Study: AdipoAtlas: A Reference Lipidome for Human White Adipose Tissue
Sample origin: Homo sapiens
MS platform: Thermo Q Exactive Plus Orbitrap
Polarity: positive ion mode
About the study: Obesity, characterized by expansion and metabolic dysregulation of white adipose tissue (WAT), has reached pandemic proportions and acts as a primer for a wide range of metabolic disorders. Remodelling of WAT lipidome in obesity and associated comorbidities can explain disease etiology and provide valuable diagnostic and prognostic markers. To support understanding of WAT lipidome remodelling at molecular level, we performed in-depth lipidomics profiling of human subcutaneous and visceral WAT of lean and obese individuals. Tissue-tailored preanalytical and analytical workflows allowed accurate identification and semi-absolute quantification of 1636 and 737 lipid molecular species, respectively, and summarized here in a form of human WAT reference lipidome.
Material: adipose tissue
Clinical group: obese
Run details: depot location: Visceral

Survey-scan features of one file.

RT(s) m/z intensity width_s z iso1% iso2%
839 214.084 1.3e6 9 - - -
839 159.030 8.2e5 33 - - -
840 100.076 5.6e6 3 - - -
841 146.980 4.7e6 7 - - -
842 214.095 9.1e5 10 1 12 -
843 505.386 9.3e5 12 1 33 9
844 214.085 1.0e6 3 - - -
845 159.011 1.4e6 7 - - -
845 214.084 1.3e6 13 - - -
845 160.023 6.4e5 72 - - -
846 118.065 2.2e6 114 - - -
846 395.331 1.4e6 11 1 29 5
846 445.367 9.2e5 23 - - -
847 214.085 1.0e6 3 - - -
847 216.923 8.7e5 60 - - -
848 503.350 1.4e6 11 1 30 -
849 159.011 1.4e6 3 - - -
849 419.352 2.7e6 9 1 31 4
849 401.341 1.4e6 9 1 32 5
849 388.355 9.2e5 9 1 28 -
849 436.378 5.8e5 7 - - -
850 487.376 6.1e6 11 1 30 -
850 223.096 8.9e5 6 - - -
851 159.011 1.3e6 3 - - -
853 125.986 9.9e5 5 - - -
853 223.096 9.7e5 6 - - -
854 226.951 2.9e6 109 - - -
854 105.954 6.8e5 42 - - -
855 516.426 1.0e6 10 1 27 -
855 521.381 7.2e5 7 1 38 -
855 214.084 1.1e6 7 - - -
856 177.055 1.8e6 11 - - -
857 214.095 1.2e6 16 - - -
857 469.365 3.6e6 11 1 34 5
858 100.076 6.2e6 5 - - -
858 146.980 4.7e6 18 - - -
858 164.013 1.1e6 172 - - -
858 223.096 8.6e5 3 - - -
861 159.011 1.5e6 5 - - -
861 103.956 1.3e6 6 - - -
861 223.096 9.2e5 12 - - -
862 484.463 1.2e6 10 - - -
864 985.887 3.4e6 9 1 66 -
864 114.092 1.4e6 44 - - -
864 141.000 3.9e6 16 - - -
864 214.095 1.2e6 20 - - -
865 103.956 1.5e6 4 - - -
865 159.011 1.4e6 4 - - -
866 214.084 1.4e6 13 - - -
866 987.894 6.8e5 9 - - -
866 520.413 3.3e6 15 1 33 6
867 102.092 3.5e6 18 - - -
867 506.445 1.6e6 13 - - -
867 146.980 4.5e6 8 - - -
867 177.055 1.9e6 6 - - -
867 804.553 7.3e5 19 - - -
867 160.023 5.3e5 2 - - -
868 754.537 5.9e5 21 1 52 -
869 212.074 2.1e6 790 - - -
869 159.011 1.4e6 4 - - -
869 103.956 1.3e6 6 - - -
870 149.023 1.8e6 62 - - -
870 462.361 9.7e5 10 1 32 -
871 177.055 1.7e6 5 - - -
872 428.365 1.6e6 15 - - -
873 114.092 1.3e6 8 - - -
873 530.454 8.2e5 9 1 34 -
873 165.091 7.0e5 14 - - -
873 450.347 6.2e5 12 1 33 -
873 427.357 5.3e5 15 - - -
874 223.096 8.7e5 3 - - -
875 214.084 1.4e6 12 - - -
876 105.954 6.2e5 8 - - -
876 146.980 4.3e6 19 - - -
877 159.011 1.4e6 2 - - -
878 697.525 5.4e6 10 1 41 9
878 383.331 3.4e6 13 1 30 5
878 765.512 1.4e6 10 1 41 9
878 184.073 1.2e6 6 - - -
878 713.499 5.4e5 9 1 36 -
880 114.092 1.3e6 5 - - -
880 159.011 1.5e6 4 - - -
880 220.934 8.3e5 87 - - -
881 223.096 9.3e5 8 - - -
882 177.055 1.8e6 18 - - -
882 214.095 1.2e6 25 1 10 -
883 100.076 5.8e6 4 - - -
883 141.000 3.9e6 7 - - -
883 159.030 7.8e5 8 - - -
883 114.092 1.3e6 2 - - -
883 214.085 1.3e6 3 - - -
884 103.956 1.4e6 13 - - -
884 105.954 5.9e5 13 - - -
885 159.011 1.5e6 7 - - -
886 184.073 1.4e6 16 1 7 -
886 114.092 1.3e6 15 - - -
886 678.506 1.1e6 17 1 44 -
887 100.076 6.2e6 5 - - -
887 160.023 5.8e5 26 - - -
889 724.544 2.2e6 11 1 25 -
889 703.565 1.7e6 15 1 19 -
889 214.084 1.3e6 5 - - -
889 791.528 1.3e6 10 1 41 9
889 223.096 9.1e5 8 - - -
890 410.313 1.0e6 10 - - -
891 214.084 1.4e6 10 - - -
891 557.418 9.8e5 9 1 38 8
891 159.030 8.2e5 8 - - -
891 723.541 5.5e6 10 - - -
892 159.011 1.4e6 4 - - -
893 409.310 3.3e6 11 - - -
893 223.096 9.0e5 4 - - -
894 159.011 1.4e6 3 - - -
894 171.149 6.7e5 34 - - -
895 103.956 1.3e6 9 - - -
895 125.986 9.3e5 32 - - -
896 226.951 1.9e6 12 - - -
896 146.980 4.3e6 38 - - -
898 704.522 3.5e6 20 1 46 11
898 522.428 3.5e6 13 1 34 8
898 159.011 1.4e6 3 - - -
898 184.073 7.3e5 3 - - -
898 101.079 5.9e5 9 - - -
898 990.922 3.1e6 9 - - -
898 530.441 9.7e5 10 1 37 -
899 177.055 1.9e6 9 - - -
900 141.000 3.8e6 4 - - -
900 989.919 4.6e6 9 - - -
900 991.926 1.2e6 9 1 24 -
902 755.541 9.1e5 14 1 26 -
902 105.954 6.0e5 25 - - -
903 159.011 1.5e6 9 - - -
903 103.956 1.4e6 22 - - -
904 754.538 2.0e6 14 - - -
904 149.023 1.8e6 11 - - -
904 214.084 1.5e6 11 - - -
905 114.092 1.3e6 10 - - -
906 141.000 4.3e6 11 1 8 -
907 223.096 1.0e6 23 - - -
908 226.951 1.9e6 11 - - -
909 830.569 2.3e6 13 1 49 16
909 447.383 7.1e5 13 - - -
909 109.065 5.8e5 8 - - -
909 159.011 1.4e6 5 - - -
909 158.154 8.2e5 141 - - -
909 483.646 5.9e5 44 1 15 -
910 485.339 5.5e5 9 - - -
910 780.553 3.7e6 15 1 48 -
910 171.149 7.1e5 97 - - -
911 698.498 6.7e5 9 - - -
911 149.023 1.8e6 3 - - -
911 159.030 7.4e5 2 - - -
911 483.431 7.3e5 9 - - -
911 445.367 6.1e5 12 1 41 -
912 226.951 2.0e6 4 - - -
912 407.328 8.1e5 10 - - -
912 114.092 1.4e6 8 - - -
913 416.365 4.4e6 10 1 31 5
913 177.055 2.0e6 20 - - -
913 149.023 1.8e6 4 - - -
913 415.357 1.1e6 9 - - -
913 158.964 6.3e5 51 - - -
914 141.000 4.3e6 4 - - -
914 159.011 1.4e6 4 - - -
914 125.986 8.7e5 9 - - -
914 677.559 7.3e5 12 1 41 -
915 102.092 3.9e6 36 - - -
915 438.347 3.3e6 11 1 30 6
915 752.519 9.9e5 22 - - -
915 454.321 8.8e5 12 1 34 11
916 214.085 1.1e6 13 - - -
917 141.000 4.0e6 4 - - -
917 214.095 1.1e6 12 - - -
917 159.030 9.4e5 30 - - -
917 114.092 1.2e6 3 - - -
917 121.966 6.9e5 124 - - -
918 226.951 2.2e6 39 - - -
919 214.084 1.1e6 8 - - -
919 164.920 6.0e5 73 - - -
919 149.023 1.6e6 3 - - -
922 141.000 4.2e6 11 - - -
922 223.096 9.5e5 5 - - -
923 149.023 1.9e6 8 - - -
923 214.084 1.2e6 8 - - -
924 101.079 5.6e5 23 - - -
924 177.055 1.8e6 3 - - -
925 214.095 1.3e6 12 - - -
926 846.522 7.1e5 15 1 47 -
926 778.535 1.7e6 19 - - -
926 184.073 8.2e5 8 - - -
926 428.365 5.7e5 9 - - -
927 103.956 1.4e6 4 - - -
927 690.562 4.2e6 16 1 23 5
927 467.409 1.3e6 11 1 34 -
928 828.550 1.1e6 20 1 58 12
928 711.540 2.8e6 14 1 45 10
929 507.402 4.1e6 10 1 30 6
929 523.376 1.1e6 11 1 34 7
929 103.956 1.3e6 10 - - -
930 159.011 1.5e6 2 - - -
